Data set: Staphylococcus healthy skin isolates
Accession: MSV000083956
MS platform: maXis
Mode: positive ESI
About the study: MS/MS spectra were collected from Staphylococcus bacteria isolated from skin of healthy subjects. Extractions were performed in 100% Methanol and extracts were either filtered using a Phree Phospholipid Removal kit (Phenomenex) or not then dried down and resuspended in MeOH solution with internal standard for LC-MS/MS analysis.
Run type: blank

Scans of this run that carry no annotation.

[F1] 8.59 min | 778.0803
Strong [33-100%]: 778.071	736.052	693.989
Medium [8-33%]: 737.016	735.951	712.449	693.795	635.981	579.999	446.125	441.028	440.012	439.213	352.783	338.894	301.131	251.195	225.930

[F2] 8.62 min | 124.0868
Strong [33-100%]: 124.086
Medium [8-33%]: 124.057
Weak [0-8%]: 123.049	122.704

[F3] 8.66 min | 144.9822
Strong [33-100%]: 121.971
Medium [8-33%]: 122.975	103.958	86.065

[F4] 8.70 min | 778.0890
Strong [33-100%]: 693.987
Medium [8-33%]: 778.089	736.046	694.960	694.826	541.854	429.959	317.934	297.931	285.026	260.077	250.799	233.158	226.927	176.129	175.129	175.104	159.138

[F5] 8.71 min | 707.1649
Strong [33-100%]: 707.171
Medium [8-33%]: 446.129	373.088	372.101	371.095
Weak [0-8%]: 448.120	447.118	433.077	431.070	429.083	374.098	357.061	355.059	300.053	297.073	233.170	223.065	115.077

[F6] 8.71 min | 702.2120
Strong [33-100%]: 445.125	445.101	429.083	372.097	371.090	359.029	356.072	355.062	299.058	297.082	285.010	281.047	225.037
Medium [8-33%]: 446.112	373.091	282.046	223.059	167.056

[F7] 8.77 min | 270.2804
Strong [33-100%]: 270.284
Medium [8-33%]: 211.147	123.078

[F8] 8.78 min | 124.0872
Strong [33-100%]: 124.087
Weak [0-8%]: 124.233	123.961	123.096

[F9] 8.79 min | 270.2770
Strong [33-100%]: 270.276
Medium [8-33%]: 252.220

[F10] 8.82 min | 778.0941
Strong [33-100%]: 736.040	693.993
Medium [8-33%]: 778.084	738.045	736.018	694.994	579.997	449.987	447.293	445.291	441.288	429.845	361.914	335.928	317.902	263.252	255.166	117.095

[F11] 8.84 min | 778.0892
Strong [33-100%]: 736.035	695.000	693.997
Medium [8-33%]: 737.045	641.634	621.408	561.972	469.967	449.950	442.282	427.771	426.798	366.875	297.946	255.158	243.934	208.908	97.898

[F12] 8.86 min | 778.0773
Strong [33-100%]: 694.988	693.994	449.962
Medium [8-33%]: 778.081	737.038	736.046	693.882	613.006	513.184	449.121	441.231	337.950	327.988	317.940	299.059	297.920	267.093	245.933

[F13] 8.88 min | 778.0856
Strong [33-100%]: 778.079	736.053	693.984
Medium [8-33%]: 776.550	737.044	736.016	696.015	663.488	585.054	521.153	460.005	449.954	335.955	319.962	297.929	255.111	229.052	87.045

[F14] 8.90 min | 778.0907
Strong [33-100%]: 778.086	736.024	694.001
Medium [8-33%]: 737.077	694.985	580.869	551.320	542.687	454.931	441.271	376.290	345.148	317.926	275.982	247.126	220.933	175.111	118.120

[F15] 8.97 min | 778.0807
Strong [33-100%]: 693.993
Medium [8-33%]: 758.737	736.028	693.914	461.247	459.969	449.953	379.798	372.113	317.937	312.970	297.941	277.926	236.953	235.916	176.129	161.096	87.042

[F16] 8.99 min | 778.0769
Strong [33-100%]: 778.088	693.994	693.934	561.968
Medium [8-33%]: 743.509	694.973	609.348	501.888	429.950	347.936	320.911	267.084	248.924	245.933	219.115	175.987	175.127	87.041

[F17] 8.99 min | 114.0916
Strong [33-100%]: 114.092
Medium [8-33%]: 96.086

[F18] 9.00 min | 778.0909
Strong [33-100%]: 778.082	736.043	695.013	693.997	693.944	429.945
Medium [8-33%]: 737.078	727.156	579.997	541.959	357.952	297.936	267.993	256.972	233.974	228.940	181.050	87.049

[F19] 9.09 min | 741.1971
Strong [33-100%]: 503.106	299.060
Medium [8-33%]: 505.106	504.109	431.086	430.085	429.089	415.036	359.025	355.068	344.972	301.059	300.062	285.010	281.047	239.091
Weak [0-8%]: 416.034	225.043

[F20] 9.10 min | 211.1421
Strong [33-100%]: 211.140
Medium [8-33%]: 175.150	125.097	98.029

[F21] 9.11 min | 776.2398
Strong [33-100%]: 446.121	445.119	373.102	372.103	371.102	355.066	299.063
Medium [8-33%]: 694.001	693.958	503.105	429.099	359.023	356.068	298.079	297.078	285.010	281.049	223.064

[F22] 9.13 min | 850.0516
Strong [33-100%]: 850.051	808.007
Medium [8-33%]: 809.026	675.986
Weak [0-8%]: 811.030	808.926	655.993	563.987	433.963	353.254	348.984	320.925	319.934	299.891	247.014	227.926	215.137	175.980

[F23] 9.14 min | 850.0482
Strong [33-100%]: 808.007
Medium [8-33%]: 850.045	808.999	675.987	563.975
Weak [0-8%]: 847.564	809.058	807.869	693.995	675.828	500.988	451.963	434.934	409.953	339.937	319.935	317.999	115.076

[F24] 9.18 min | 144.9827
Strong [33-100%]: 144.980	121.966
Medium [8-33%]: 121.932	85.056
Weak [0-8%]: 118.063

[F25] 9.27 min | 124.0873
Strong [33-100%]: 124.087
Medium [8-33%]: 124.062
Weak [0-8%]: 124.440	124.346	123.085

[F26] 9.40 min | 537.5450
Strong [33-100%]: 283.278	282.277
Medium [8-33%]: 444.810	417.086	300.312	299.303	299.289	284.179	281.842	281.298	267.083	135.043
Weak [0-8%]: 523.002	481.561	477.295	273.885	219.195	217.113

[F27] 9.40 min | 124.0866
Strong [33-100%]: 124.086
Weak [0-8%]: 106.013

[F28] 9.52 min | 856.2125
Strong [33-100%]: 856.213	447.123	374.093	373.102	372.103	371.107	361.020	360.034	358.074	357.057	356.074	355.068	301.060	300.058	299.062	297.080
Medium [8-33%]: 431.091	285.007

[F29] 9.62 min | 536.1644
Strong [33-100%]: 299.061	282.276
Medium [8-33%]: 536.167	519.136	505.113	504.099	503.106	475.283	416.043	415.033	344.973	326.957	301.058	300.056	299.307	281.277	281.050	223.055

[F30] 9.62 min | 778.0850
Strong [33-100%]: 778.081	736.067	693.985
Medium [8-33%]: 736.033	579.973	561.955	545.357	505.101	455.871	429.941	415.918	345.163	297.090	285.020	267.005	261.191	245.938	234.965

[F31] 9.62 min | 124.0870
Strong [33-100%]: 124.086
Weak [0-8%]: 83.056

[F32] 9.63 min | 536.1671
Strong [33-100%]: 536.167	519.141	300.060	299.061	282.276
Medium [8-33%]: 521.145	520.143	504.114	503.104	359.027	344.967	301.058	283.027	282.050	281.295	281.050	267.000	265.009

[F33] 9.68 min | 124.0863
Strong [33-100%]: 124.087
Medium [8-33%]: 124.050	123.076

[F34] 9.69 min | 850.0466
Strong [33-100%]: 808.002
Medium [8-33%]: 850.038	809.003	685.417	675.977	564.955	543.939	519.152	371.095	357.065	355.069	175.986	175.138
Weak [0-8%]: 807.746	746.451	695.995	676.031	495.194

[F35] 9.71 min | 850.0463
Strong [33-100%]: 808.001
Medium [8-33%]: 850.034	809.011	675.990	359.952	355.075
Weak [0-8%]: 807.805	765.941	675.950	563.927	411.943	379.948	379.122	356.067	295.024	281.050	239.084	236.956

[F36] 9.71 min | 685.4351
Strong [33-100%]: 685.427
Medium [8-33%]: 665.476	665.340	625.407	597.938	553.323	353.239	346.066	297.989	281.007	252.026	228.914
Weak [0-8%]: 641.980	639.991	552.323	496.259	440.180	439.201

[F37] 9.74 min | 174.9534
Strong [33-100%]: 169.951	151.940
Medium [8-33%]: 171.945	133.929	128.103	103.066
Weak [0-8%]: 171.924	156.100	156.083	153.939	150.954	141.981	135.927	132.103	129.117	126.963	118.942

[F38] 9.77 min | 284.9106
Strong [33-100%]: 281.895	279.903	263.891	261.890	243.883
Medium [8-33%]: 283.157	280.888	279.952	261.822	257.912	253.920	246.897	238.885	234.907	215.880	211.959	192.876	115.966

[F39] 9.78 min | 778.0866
Strong [33-100%]: 778.090	693.979
Medium [8-33%]: 736.037	695.016	567.987	552.340	439.170	429.926	348.968	277.919	277.882	265.019	233.181	225.938	215.153	211.112	167.120	99.085

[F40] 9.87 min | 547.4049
Strong [33-100%]: 305.138	193.011
Medium [8-33%]: 435.289	323.147	306.145	253.228	194.022	157.189
Weak [0-8%]: 505.028	382.064	346.167	324.154	323.095	322.963	306.104	233.116	196.024	192.971

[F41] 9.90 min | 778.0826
Strong [33-100%]: 778.079	736.062	693.999
Medium [8-33%]: 736.021	694.986	612.347	561.957	513.266	469.969	449.953	429.944	354.989	317.865	268.818	245.027	213.130	174.000	158.994

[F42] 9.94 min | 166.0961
Strong [33-100%]: 166.094	124.086
Medium [8-33%]: 125.094	120.078

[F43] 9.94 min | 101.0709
Strong [33-100%]: 101.070
Medium [8-33%]: 100.113
Weak [0-8%]: 101.260	100.992	100.635

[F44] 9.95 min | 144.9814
Strong [33-100%]: 144.981	121.965
Medium [8-33%]: 132.967	131.960	114.955
Weak [0-8%]: 137.986	135.967	134.963	123.965	119.973	118.968	117.979	116.971	116.956	115.964	103.954	102.956	97.980

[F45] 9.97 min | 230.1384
Strong [33-100%]: 230.138
Medium [8-33%]: 164.963
Weak [0-8%]: 209.909	206.887	194.006	189.112	188.983	187.983	185.977	182.975	161.967	153.963	133.976	117.956
